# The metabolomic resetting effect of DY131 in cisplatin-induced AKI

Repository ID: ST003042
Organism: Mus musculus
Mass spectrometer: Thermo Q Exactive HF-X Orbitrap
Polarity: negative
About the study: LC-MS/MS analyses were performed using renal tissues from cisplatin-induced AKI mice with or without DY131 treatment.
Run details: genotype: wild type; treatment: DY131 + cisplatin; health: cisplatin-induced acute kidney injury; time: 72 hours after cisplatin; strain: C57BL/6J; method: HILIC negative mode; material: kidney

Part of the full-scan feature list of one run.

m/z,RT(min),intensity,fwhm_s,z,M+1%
161.045,2.65,9.1e4,61,-,-
206.031,2.65,8.2e4,9,-,-
419.064,2.65,6.2e4,6,-,-
142.013,2.65,5.9e4,11,-,-
234.975,2.65,5.6e4,22,-,-
226.144,2.67,1.5e5,13,-,-
147.945,2.67,1.2e5,15,-,-
164.020,2.67,1.2e5,21,-,-
91.029,2.67,7.9e4,8,-,-
172.024,2.67,6.7e4,31,-,-
169.007,2.68,1.7e5,8,-,-
267.108,2.68,1.4e5,6,-,-
250.144,2.68,8.0e4,21,-,-
271.075,2.68,5.2e4,4,-,-
206.154,2.70,5.7e4,57,-,-
244.976,2.71,2.2e5,12,-,-
187.087,2.71,1.5e5,13,-,-
776.558,2.73,2.7e5,7,-,-
736.528,2.73,1.4e5,4,-,-
810.505,2.73,1.1e5,4,-,-
93.033,2.73,8.7e4,12,-,-
229.163,2.73,6.0e4,5,-,-
245.093,2.74,1.6e5,9,-,-
116.034,2.76,7.7e4,5,-,-
479.277,2.77,9.0e4,12,-,-
154.036,2.77,8.9e4,9,-,-
170.020,2.77,6.7e4,11,-,-
308.098,2.77,6.3e4,5,-,-
105.018,2.77,4.7e4,8,-,-
822.565,2.79,2.2e5,4,-,-
112.050,2.79,1.8e5,7,-,-
75.008,2.79,7.0e4,22,-,-
144.029,2.79,4.9e4,5,-,-
726.543,2.80,2.0e5,8,-,-
469.100,2.80,1.6e5,40,-,-
302.917,2.80,1.1e5,4,-,-
214.108,2.80,4.9e4,8,-,-
760.493,2.82,2.4e5,4,-,-
300.920,2.82,9.7e4,4,-,-
497.288,2.82,8.5e4,10,-,-
